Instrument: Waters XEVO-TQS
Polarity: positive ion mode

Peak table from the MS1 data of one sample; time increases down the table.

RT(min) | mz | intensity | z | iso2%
8.11 | 573.514 | 3.1e7 | - | -
8.11 | 804.888 | 3.1e7 | - | -
8.11 | 802.455 | 3.0e7 | - | -
8.14 | 269.509 | 7.7e7 | - | -
8.14 | 814.235 | 5.4e7 | - | -
8.14 | 814.299 | 5.3e7 | - | -
8.14 | 814.171 | 5.1e7 | - | -
8.14 | 813.979 | 4.0e7 | - | -
8.14 | 269.765 | 3.9e7 | - | -
8.14 | 816.988 | 3.5e7 | - | -
8.14 | 817.052 | 3.5e7 | - | -
8.14 | 801.687 | 3.4e7 | - | -
8.14 | 801.303 | 3.2e7 | - | -
8.17 | 269.573 | 7.1e7 | - | -
8.17 | 269.637 | 6.7e7 | - | -
8.17 | 269.701 | 5.5e7 | - | -
8.17 | 816.796 | 5.2e7 | - | -
8.17 | 815.003 | 4.6e7 | - | -
8.17 | 817.244 | 4.3e7 | - | -
8.17 | 801.431 | 3.9e7 | - | -
8.17 | 802.327 | 3.4e7 | - | -
8.17 | 817.180 | 3.4e7 | - | -
8.17 | 814.875 | 3.4e7 | - | -
8.17 | 363.636 | 3.4e7 | - | -
8.17 | 817.116 | 3.2e7 | - | -
8.17 | 817.436 | 3.2e7 | - | -
8.17 | 802.199 | 3.1e7 | - | -
8.17 | 803.928 | 3.0e7 | - | -
8.21 | 761.290 | 3.5e7 | - | -
8.21 | 817.308 | 3.4e7 | - | -
8.21 | 805.016 | 3.2e7 | - | -
8.24 | 358.257 | 6.6e7 | - | -
8.24 | 761.226 | 3.4e7 | - | -
8.24 | 821.469 | 2.7e7 | - | -
8.28 | 658.792 | 3.8e7 | - | -
8.31 | 658.472 | 4.0e7 | - | -
8.31 | 658.856 | 3.6e7 | - | -
8.38 | 789.459 | 8.3e7 | - | -
8.38 | 789.523 | 7.3e7 | - | -
8.38 | 789.587 | 7.3e7 | - | -
8.38 | 847.845 | 6.4e7 | - | -
8.38 | 789.779 | 6.3e7 | - | -
8.38 | 789.715 | 6.2e7 | - | -
8.38 | 628.510 | 3.6e7 | - | -
8.38 | 654.375 | 3.5e7 | - | -
8.38 | 599.571 | 3.5e7 | - | -
8.38 | 820.701 | 3.5e7 | - | -
8.38 | 759.882 | 3.4e7 | - | -
8.41 | 744.389 | 7.9e7 | - | -
8.41 | 744.261 | 7.8e7 | - | -
8.41 | 700.086 | 7.8e7 | - | -
8.41 | 789.651 | 6.2e7 | - | -
8.41 | 658.344 | 4.4e7 | - | -
8.41 | 658.152 | 4.3e7 | - | -
8.41 | 658.024 | 4.3e7 | - | -
8.41 | 599.315 | 4.2e7 | - | -
8.41 | 599.443 | 3.6e7 | - | -
8.41 | 658.280 | 3.6e7 | - | -
8.41 | 658.408 | 3.6e7 | - | -
8.45 | 600.980 | 5.1e7 | - | -
8.45 | 657.896 | 4.7e7 | - | -
8.45 | 657.960 | 4.3e7 | - | -
8.45 | 658.088 | 3.9e7 | - | -
8.45 | 599.123 | 3.8e7 | - | -
8.45 | 599.251 | 3.7e7 | - | -
8.48 | 599.059 | 3.8e7 | - | -
8.48 | 599.635 | 3.1e7 | - | -
8.51 | 805.080 | 3.2e7 | - | -
8.55 | 846.949 | 8.1e7 | - | -
8.55 | 363.508 | 6.1e7 | - | -
8.55 | 358.193 | 4.2e7 | - | -
8.55 | 760.970 | 3.5e7 | - | -
8.58 | 847.333 | 8.3e7 | - | -
8.58 | 847.397 | 8.0e7 | - | -
8.58 | 847.269 | 7.9e7 | - | -
8.58 | 847.461 | 7.7e7 | - | -
8.58 | 575.819 | 7.6e7 | - | -
8.58 | 847.205 | 7.4e7 | - | -
8.58 | 847.013 | 7.1e7 | - | -
8.58 | 847.077 | 7.0e7 | - | -
8.58 | 847.653 | 6.9e7 | - | -
8.58 | 358.257 | 6.0e7 | - | -
8.58 | 576.331 | 5.9e7 | - | -
8.58 | 576.587 | 4.5e7 | - | -
8.58 | 146.366 | 4.5e7 | - | -
8.58 | 363.572 | 4.4e7 | - | -
8.58 | 363.636 | 3.8e7 | - | -
8.58 | 576.715 | 3.8e7 | - | -
8.58 | 146.302 | 3.8e7 | - | -
8.58 | 600.020 | 3.1e7 | - | -
8.62 | 575.051 | 8.1e7 | - | -
8.62 | 847.525 | 7.3e7 | - | -
8.62 | 578.188 | 6.2e7 | - | -
8.62 | 602.068 | 5.8e7 | - | -
8.62 | 602.004 | 5.6e7 | - | -
8.62 | 602.132 | 5.1e7 | - | -
8.62 | 602.260 | 4.6e7 | - | -
8.62 | 578.444 | 4.1e7 | - | -
8.62 | 144.316 | 4.0e7 | - | -
8.65 | 602.196 | 5.1e7 | - | -
8.72 | 847.909 | 7.2e7 | - | -
8.72 | 601.556 | 7.2e7 | - | -
8.72 | 847.973 | 7.0e7 | - | -
8.72 | 847.589 | 6.8e7 | - | -
8.72 | 847.781 | 6.6e7 | - | -
8.72 | 601.684 | 6.3e7 | - | -
8.72 | 601.748 | 6.2e7 | - | -
8.72 | 601.812 | 5.5e7 | - | -
8.72 | 603.285 | 5.1e7 | - | -
8.72 | 603.349 | 4.9e7 | - | -
8.72 | 603.093 | 4.7e7 | - | -
8.72 | 813.979 | 4.2e7 | - | -
8.75 | 574.987 | 8.1e7 | - | -
8.75 | 576.971 | 7.4e7 | - | -
8.75 | 601.428 | 7.0e7 | - | -
8.75 | 601.300 | 6.8e7 | - | -
8.75 | 601.620 | 6.7e7 | - | -
8.75 | 601.172 | 6.7e7 | - | -
8.75 | 574.923 | 5.9e7 | - | -
8.75 | 603.413 | 5.1e7 | - | -
8.75 | 601.876 | 5.0e7 | - | -
8.75 | 603.605 | 4.9e7 | - | -
8.75 | 603.541 | 4.8e7 | - | -
8.79 | 846.245 | 8.0e7 | - | -
8.79 | 849.958 | 7.6e7 | - | -
8.79 | 846.181 | 7.3e7 | - | -
8.79 | 601.364 | 7.2e7 | - | -
8.79 | 847.141 | 7.1e7 | - | -
8.79 | 847.717 | 6.5e7 | - | -
8.79 | 576.907 | 5.5e7 | - | -
8.79 | 846.117 | 4.8e7 | - | -
8.79 | 576.523 | 4.7e7 | - | -
8.82 | 601.492 | 7.2e7 | - | -
8.82 | 601.236 | 6.7e7 | - | -
8.82 | 509.554 | 5.3e7 | - | -
8.82 | 509.746 | 4.3e7 | - | -
8.85 | 683.889 | 8.3e7 | - | -
8.85 | 685.937 | 7.3e7 | - | -
8.85 | 817.756 | 7.0e7 | - | -
8.85 | 686.001 | 6.3e7 | - | -
8.85 | 683.825 | 6.2e7 | - | -
8.85 | 604.053 | 4.6e7 | - | -
8.85 | 604.117 | 4.4e7 | - | -
8.89 | 575.755 | 8.4e7 | - | -
8.89 | 576.139 | 8.0e7 | - | -
8.89 | 576.075 | 8.0e7 | - | -
8.89 | 575.947 | 7.8e7 | - | -
8.89 | 576.203 | 7.4e7 | - | -
8.89 | 575.883 | 7.2e7 | - | -
8.89 | 576.267 | 6.9e7 | - | -
8.89 | 509.426 | 5.8e7 | - | -
8.89 | 509.362 | 5.5e7 | - | -
8.89 | 509.106 | 5.5e7 | - | -
8.89 | 509.298 | 5.5e7 | - | -
8.89 | 509.234 | 5.5e7 | - | -
8.89 | 509.170 | 5.4e7 | - | -
8.89 | 603.221 | 5.3e7 | - | -
8.89 | 601.940 | 5.2e7 | - | -
8.89 | 603.477 | 5.2e7 | - | -
8.89 | 509.490 | 5.2e7 | - | -
8.89 | 603.157 | 5.1e7 | - | -
8.89 | 509.618 | 5.0e7 | - | -
8.89 | 604.245 | 4.9e7 | - | -
8.89 | 576.395 | 4.9e7 | - | -
8.89 | 576.459 | 4.9e7 | - | -
8.89 | 604.181 | 4.7e7 | - | -
8.89 | 509.682 | 4.6e7 | - | -
8.89 | 604.373 | 4.5e7 | - | -
8.89 | 603.989 | 4.4e7 | - | -
8.92 | 363.508 | 6.4e7 | - | -
8.92 | 358.257 | 6.0e7 | - | -
8.92 | 604.309 | 4.6e7 | - | -
8.96 | 147.454 | 8.4e7 | - | -
8.96 | 814.619 | 5.0e7 | - | -
8.99 | 363.444 | 7.8e7 | - | -
8.99 | 814.235 | 6.8e7 | - | -
8.99 | 578.060 | 6.7e7 | - | -
8.99 | 577.996 | 6.5e7 | - | -
8.99 | 602.068 | 6.3e7 | - | -
8.99 | 657.576 | 5.7e7 | - | -
8.99 | 578.252 | 5.6e7 | - | -
8.99 | 814.939 | 5.2e7 | - | -
8.99 | 602.196 | 5.2e7 | - | -
8.99 | 578.316 | 4.8e7 | - | -
8.99 | 602.260 | 4.5e7 | - | -
8.99 | 576.651 | 4.5e7 | - | -
8.99 | 602.324 | 4.4e7 | - | -
8.99 | 814.875 | 4.4e7 | - | -
9.02 | 578.124 | 7.1e7 | - | -
9.02 | 814.299 | 5.9e7 | - | -
9.02 | 657.512 | 5.9e7 | - | -
9.02 | 578.188 | 5.8e7 | - | -
9.02 | 655.719 | 5.3e7 | - | -
9.02 | 658.664 | 3.5e7 | - | -
9.02 | 658.728 | 3.4e7 | - | -
9.06 | 655.783 | 4.7e7 | - | -
9.06 | 578.380 | 4.4e7 | - | -
9.06 | 657.832 | 4.1e7 | - | -
9.06 | 657.896 | 4.1e7 | - | -
9.06 | 603.733 | 4.0e7 | - | -
